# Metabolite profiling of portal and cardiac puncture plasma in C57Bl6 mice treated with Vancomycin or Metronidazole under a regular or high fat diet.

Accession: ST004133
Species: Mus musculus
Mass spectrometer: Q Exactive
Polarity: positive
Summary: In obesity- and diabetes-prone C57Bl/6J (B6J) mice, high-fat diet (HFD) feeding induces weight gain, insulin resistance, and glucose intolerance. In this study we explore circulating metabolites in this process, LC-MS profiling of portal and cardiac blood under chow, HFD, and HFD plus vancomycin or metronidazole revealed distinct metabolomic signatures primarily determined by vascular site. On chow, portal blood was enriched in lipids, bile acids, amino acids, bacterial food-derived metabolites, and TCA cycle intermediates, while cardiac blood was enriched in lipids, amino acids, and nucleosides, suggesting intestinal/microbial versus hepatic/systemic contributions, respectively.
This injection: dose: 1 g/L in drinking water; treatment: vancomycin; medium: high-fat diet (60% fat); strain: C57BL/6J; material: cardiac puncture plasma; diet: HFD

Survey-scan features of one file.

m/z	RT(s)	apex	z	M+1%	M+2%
215.163	115	3.5e5	-	-	-
200.163	115	3.3e5	-	-	-
363.308	115	2.8e5	-	-	-
235.189	115	2.7e5	-	-	-
405.126	115	2.3e5	-	-	-
313.116	115	2.3e5	-	-	-
782.551	115	2.2e5	-	-	-
133.100	115	2.0e5	-	-	-
472.225	115	1.9e5	-	-	-
402.085	116	2.9e6	1	16	-
498.285	116	2.4e6	1	34	-
153.090	116	1.6e6	-	-	-
226.179	116	1.5e6	1	14	-
389.151	116	1.4e6	1	21	31
784.658	116	1.3e6	1	52	-
234.132	116	1.3e6	-	-	-
263.147	116	1.1e6	-	-	-
755.553	116	9.2e5	1	58	-
280.173	116	7.1e5	-	-	-
782.643	116	6.8e5	1	56	-
167.069	116	6.2e5	-	-	-
438.376	116	5.9e5	-	-	-
198.075	116	5.7e5	-	-	-
738.527	116	5.0e5	1	46	-
386.140	116	4.5e5	-	-	-
756.627	116	4.5e5	1	50	-
306.188	116	3.6e5	-	-	-
235.152	116	3.5e5	-	-	-
673.280	116	3.4e5	-	-	-
300.287	116	3.2e5	-	-	-
346.146	116	3.2e5	-	-	-
183.137	116	2.6e5	-	-	-
716.560	116	2.6e5	-	-	-
331.126	116	2.4e5	-	-	-
766.648	116	2.3e5	-	-	-
178.085	116	2.3e5	-	-	-
221.054	116	1.8e5	-	-	-
333.142	116	3.0e6	1	19	-
615.428	116	2.6e6	1	40	6
480.275	116	2.5e6	1	30	-
76.272	116	1.9e6	-	-	-
668.453	116	1.1e6	1	37	-
700.566	116	1.1e6	1	54	-
220.117	116	1.1e6	-	-	-
559.170	116	8.5e5	1	23	-
211.168	116	8.2e5	-	-	-
370.059	116	6.4e5	-	-	-
198.052	116	6.0e5	-	-	-
193.158	116	6.0e5	-	-	-
173.116	116	6.0e5	-	-	-
172.169	116	5.8e5	-	-	-
212.091	116	5.7e5	-	-	-
279.091	116	4.4e5	-	-	-
154.085	116	3.9e5	-	-	-
783.584	116	3.7e5	-	-	-
175.147	116	3.7e5	-	-	-
197.152	116	3.7e5	-	-	-
436.230	116	3.6e5	-	-	-
482.402	116	3.2e5	-	-	-
76.383	116	3.1e5	-	-	-
328.319	116	3.1e5	-	-	-
358.109	116	3.0e5	-	-	-
326.303	116	2.9e5	-	-	-
359.121	116	2.9e5	-	-	-
244.225	116	2.7e5	-	-	-
496.417	116	2.6e5	-	-	-
198.111	116	2.6e5	-	-	-
206.101	116	2.1e5	-	-	-
254.210	116	2.1e5	-	-	-
219.158	116	1.9e5	-	-	-
360.161	116	1.9e5	-	-	-
335.219	116	1.9e5	-	-	-
317.110	116	1.8e5	-	-	-
163.132	116	2.2e6	1	9	-
244.189	116	1.9e6	-	-	-
361.137	116	1.4e6	1	19	-
347.219	116	1.1e6	1	35	-
76.271	116	1.1e6	-	-	-
342.064	116	1.0e6	-	-	-
258.058	116	9.7e5	-	-	-
181.025	116	8.4e5	-	-	-
394.219	116	6.8e5	-	-	-
76.384	116	6.0e5	-	-	-
424.360	116	5.8e5	1	31	-
287.194	116	5.2e5	-	-	-
302.230	116	5.0e5	-	-	-
377.168	116	4.0e5	-	-	-
183.077	116	3.8e5	-	-	-
256.189	116	3.2e5	-	-	-
466.407	116	2.8e5	-	-	-
216.158	116	2.8e5	-	-	-
468.387	116	2.7e5	-	-	-
190.143	116	2.7e5	-	-	-
511.346	116	2.6e5	-	-	-
734.571	116	2.6e5	-	-	-
363.152	116	2.3e5	-	-	-
186.148	116	2.3e5	-	-	-
646.289	116	2.2e5	-	-	-
179.142	116	2.2e5	-	-	-
526.215	116	2.2e5	-	-	-
416.200	116	2.1e5	-	-	-
377.131	116	2.1e5	-	-	-
223.168	116	1.9e5	-	-	-
121.100	116	1.9e5	-	-	-
171.614	116	1.8e5	-	-	-
107.085	116	1.8e5	-	-	-
417.183	116	1.8e5	-	-	-
246.058	116	1.4e6	-	-	-
71.085	116	1.2e6	-	-	-
167.106	116	7.5e5	-	-	-
242.210	116	6.8e5	-	-	-
288.215	116	6.3e5	-	-	-
232.042	116	5.4e5	-	-	-
111.020	116	3.2e5	-	-	-
216.194	116	3.1e5	-	-	-
212.163	116	3.0e5	-	-	-
261.131	116	2.8e5	-	-	-
242.174	116	2.5e5	-	-	-
107.070	116	2.0e5	-	-	-
264.151	116	1.8e5	-	-	-
208.161	117	3.5e5	-	-	-
274.199	117	3.0e5	-	-	-
332.329	117	3.0e5	-	-	-
132.101	117	3.0e5	-	-	-
247.053	117	2.3e5	-	-	-
115.075	117	2.4e5	-	-	-
89.059	117	2.2e5	-	-	-
141.000	117	4.7e5	-	-	-
224.184	117	3.9e5	-	-	-
131.533	117	3.7e5	-	-	-
112.111	117	1.8e5	-	-	-
207.158	118	2.6e6	-	-	-
269.184	118	4.5e5	-	-	-
131.106	118	4.2e5	-	-	-
682.121	118	7.9e5	1	66	34
304.297	118	5.1e5	-	-	-
646.144	118	2.2e5	-	-	-
133.085	118	2.0e5	-	-	-
83.060	118	1.0e6	-	-	-
286.210	118	6.2e5	-	-	-
283.173	118	4.1e5	-	-	-
131.117	118	2.2e5	-	-	-
112.017	118	1.8e5	-	-	-
140.106	118	4.3e5	-	-	-
87.080	118	3.7e5	-	-	-
105.090	118	3.1e5	-	-	-
461.855	119	3.0e5	-	-	-
73.064	119	2.3e5	-	-	-
145.060	119	4.3e5	-	-	-
344.225	119	3.0e5	-	-	-
219.021	119	2.0e5	-	-	-
130.049	119	2.0e5	-	-	-
275.080	119	1.8e5	-	-	-
300.199	119	5.6e5	-	-	-
182.019	119	3.8e5	-	-	-
262.178	119	3.5e5	-	-	-
463.853	119	2.9e5	-	-	-
113.034	119	2.6e5	-	-	-
114.029	119	2.1e5	-	-	-
267.080	119	1.9e5	-	-	-
174.050	119	7.4e5	-	-	-
232.068	119	7.3e5	-	-	-
189.063	119	3.3e5	-	-	-
191.127	119	1.8e5	-	-	-
244.062	120	1.0e6	-	-	-
206.065	120	4.3e5	-	-	-
274.076	120	2.2e6	-	-	-
74.096	120	2.0e6	-	-	-
503.048	120	2.5e5	-	-	-
552.057	120	2.0e5	-	-	-
250.054	120	3.2e5	-	-	-
276.128	120	2.4e5	-	-	-
251.184	120	2.1e5	-	-	-
444.054	120	8.4e5	-	-	-
499.054	120	6.5e5	-	-	-
501.051	120	5.9e5	-	-	-
497.057	120	5.1e5	-	-	-
177.042	120	4.6e5	-	-	-
179.039	120	4.4e5	-	-	-
391.051	120	3.3e5	-	-	-
719.052	120	3.1e5	-	-	-
285.045	121	4.8e5	-	-	-
713.061	121	1.6e6	1	11	83
338.048	121	1.5e6	-	-	-
711.064	121	1.3e6	1	11	-
340.045	121	1.0e6	-	-	-
446.051	121	9.8e5	-	-	-
717.055	121	7.6e5	-	-	-
336.051	121	7.5e5	-	-	-
709.067	121	7.5e5	-	-	-
448.048	121	6.5e5	-	-	-
342.042	121	4.8e5	-	-	-
393.048	121	3.8e5	-	-	-
283.048	121	3.2e5	-	-	-
389.054	121	2.0e5	-	-	-
74.096	121	2.3e6	1	6	-
450.045	121	2.7e5	-	-	-
123.080	122	1.7e6	-	-	-
256.174	122	5.2e5	-	-	-
287.042	122	2.9e5	-	-	-
86.096	122	1.8e5	-	-	-
74.096	122	2.3e6	-	-	-
196.125	122	3.1e5	-	-	-
232.153	123	9.9e5	1	12	-
102.127	123	4.6e5	-	-	-
369.349	123	1.6e6	1	27	4
460.266	123	3.2e5	1	30	-
74.096	124	1.8e6	-	-	-
79.021	124	4.6e5	-	-	-
184.985	124	2.6e5	-	-	-
144.981	127	6.7e5	-	-	-
130.060	127	5.2e5	-	-	-
146.979	127	4.0e5	-	-	-
85.039	127	2.3e5	-	-	-
250.986	129	2.8e5	-	-	-
240.179	129	1.8e5	-	-	-
624.442	130	3.5e5	-	-	-
86.096	133	4.4e5	-	-	-
225.998	133	7.1e5	-	-	-
271.152	135	1.3e6	1	15	-
289.162	135	3.3e5	-	-	-
333.188	135	2.7e5	-	-	-
372.125	136	1.2e6	1	15	-
269.173	136	2.8e5	-	-	-
371.121	136	4.4e5	-	-	-
144.981	137	1.4e6	-	-	-
146.979	137	7.3e5	-	-	-
158.153	137	1.9e5	-	-	-
313.160	137	1.2e6	1	17	-
336.235	137	8.9e5	1	20	-
112.075	137	2.1e5	-	-	-
203.090	137	1.4e6	1	10	-
220.117	137	1.1e6	1	11	-
380.334	137	3.1e5	1	22	-
149.059	137	2.3e5	-	-	-
186.083	138	1.8e5	-	-	-
151.075	138	2.0e6	1	9	-
173.080	138	1.4e6	1	7	-
277.162	138	1.0e6	1	17	-
155.069	138	8.9e5	-	-	-
248.147	138	8.7e5	1	14	-
234.132	138	8.3e5	1	12	-
137.059	138	7.3e5	1	11	-
159.064	138	5.5e5	-	-	-
261.131	138	3.7e5	-	-	-
489.206	138	3.0e5	1	26	-
299.144	138	2.5e5	-	-	-
113.059	138	2.4e5	-	-	-
135.080	138	2.4e5	-	-	-
123.080	138	2.1e6	1	8	-
241.142	138	2.1e6	1	14	-
315.131	138	1.2e6	1	20	-
225.111	138	6.5e5	-	-	-
373.137	138	3.4e5	1	18	-
152.070	138	2.2e5	-	-	-
181.085	138	2.1e5	-	-	-
243.121	138	2.0e6	1	13	7
211.168	138	1.5e6	1	17	-
256.225	138	8.3e5	1	16	-
172.169	138	3.7e5	-	-	-
95.085	138	3.5e5	-	-	-
137.095	138	3.2e5	-	-	-
209.116	138	3.0e5	-	-	-
141.054	138	2.9e5	-	-	-
258.204	138	2.8e5	-	-	-
391.147	138	2.7e5	-	-	-
278.158	138	2.4e5	-	-	-
154.085	138	2.3e5	-	-	-
127.075	138	2.3e5	-	-	-
250.176	138	2.3e5	-	-	-
190.143	138	1.8e5	-	-	-
193.158	139	1.2e6	1	16	-
273.252	139	1.0e6	1	16	-
173.116	139	1.0e6	1	11	-
141.090	139	9.5e5	1	8	-
155.106	139	9.0e5	-	-	-
175.147	139	5.5e5	-	-	-
211.132	139	4.5e5	-	-	-
179.142	139	3.8e5	-	-	-
87.080	139	3.4e5	-	-	-
540.231	139	3.2e5	1	37	-
645.287	139	2.7e5	1	52	-
185.030	139	2.6e5	-	-	-
81.069	139	2.4e5	-	-	-
466.407	139	2.3e5	-	-	-
611.245	139	2.1e5	-	-	-
265.080	139	2.0e5	-	-	-
386.225	139	1.9e5	-	-	-
263.147	139	2.3e6	1	14	-
285.129	139	1.0e6	1	14	-
363.217	139	7.7e5	-	-	-
166.085	139	7.2e5	-	-	-
559.170	139	5.9e5	1	31	-
197.153	139	5.5e5	-	-	-
105.090	139	4.2e5	-	-	-
191.127	139	3.6e5	-	-	-
345.142	139	3.1e5	-	-	-
161.132	139	2.2e5	-	-	-
328.318	139	2.0e5	-	-	-
326.303	139	1.8e5	-	-	-
153.090	139	1.1e6	1	9	-
246.058	139	1.0e6	-	-	-
346.146	139	3.2e5	-	-	-
300.287	139	2.8e5	-	-	-
358.109	139	2.3e5	-	-	-
303.178	139	2.0e5	-	-	-
224.184	140	9.3e5	1	11	-
200.163	140	8.1e5	1	13	-
131.106	140	6.8e5	-	-	-
279.091	140	5.8e5	1	23	-
438.376	140	4.3e5	1	35	-
377.168	140	4.1e5	-	-	-
217.161	140	4.1e5	1	20	-
73.064	140	3.6e5	-	-	-
224.090	140	2.2e5	-	-	-
252.215	140	1.8e5	-	-	-
615.428	140	2.9e6	1	35	7
195.101	140	1.4e6	1	13	-
276.179	140	6.9e5	1	17	-
189.063	140	5.0e5	-	-	-
232.124	140	3.9e5	-	-	-
452.392	140	3.8e5	1	31	-
159.101	140	2.4e5	-	-	-
272.256	140	1.8e5	-	-	-
253.052	140	1.3e6	1	6	-
177.090	140	8.9e5	1	13	-
308.204	140	6.6e5	1	16	-
230.174	140	6.3e5	1	16	-
212.163	140	5.9e5	-	-	-
370.059	140	5.1e5	1	17	-
424.360	140	5.0e5	1	28	-
182.019	140	3.9e5	-	-	-
114.029	140	2.3e5	-	-	-
319.126	140	2.0e5	-	-	-
232.068	140	1.2e6	-	-	-
145.060	140	3.7e5	-	-	-
113.034	140	2.8e5	-	-	-
276.128	141	3.0e5	-	-	-
139.075	141	5.4e5	-	-	-
249.031	141	7.4e5	1	15	-
171.050	141	3.9e5	-	-	-
325.038	141	2.0e5	-	-	-
342.064	141	1.6e6	1	14	4
128.045	141	7.9e5	-	-	-
74.096	141	7.7e5	-	-	-
186.148	142	3.8e5	-	-	-
369.349	142	8.3e5	-	-	-
242.210	142	6.9e5	-	-	-
216.158	142	5.9e5	-	-	-
191.106	142	4.2e5	1	12	-
198.148	142	4.2e5	-	-	-
102.091	142	3.4e5	-	-	-
242.173	142	2.3e5	-	-	-
203.076	142	1.2e6	1	8	-
302.230	142	3.8e5	1	21	-
212.091	142	3.6e5	-	-	-
160.071	142	2.1e5	-	-	-
187.125	142	1.8e5	-	-	-
149.026	143	6.1e5	-	-	-
370.352	143	2.4e5	-	-	-
171.148	143	7.2e5	1	11	-
361.137	144	1.4e6	1	21	3
172.132	144	1.1e6	1	10	-
394.219	144	1.2e6	1	21	4
223.987	144	3.2e5	-	-	-
174.050	144	1.3e6	-	-	-
184.132	145	3.7e5	-	-	-
288.215	146	5.9e5	1	20	-
219.021	146	2.6e5	-	-	-
137.070	146	2.5e5	-	-	-
86.096	146	3.8e5	-	-	-
202.143	146	3.7e5	-	-	-
132.101	148	2.1e6	1	7	-
332.252	148	4.1e5	-	-	-
269.184	148	3.3e5	-	-	-
173.164	148	2.7e5	1	13	-
683.127	148	2.2e5	-	-	-
170.117	149	7.6e5	-	-	-
216.194	149	1.3e6	1	13	-
372.125	149	3.6e5	-	-	-
682.121	149	2.8e5	-	-	-
258.095	149	1.9e5	-	-	-
274.199	149	5.2e5	1	16	-
185.116	149	1.9e5	-	-	-
288.198	150	9.9e5	1	11	-
114.029	150	5.4e5	-	-	-
463.853	150	3.2e5	-	-	-
200.091	150	1.8e5	-	-	-
144.981	151	3.9e5	-	-	-
146.979	151	2.5e5	-	-	-
188.127	152	3.5e5	1	12	-
223.025	152	6.7e5	1	7	-
157.035	152	2.7e5	-	-	-
151.005	153	8.1e5	-	-	-
461.855	153	3.3e5	1	10	-
111.020	153	2.1e5	-	-	-
295.046	153	2.4e5	-	-	-
251.183	153	6.3e5	-	-	-
171.075	155	6.0e5	1	10	-
128.106	155	2.4e5	-	-	-
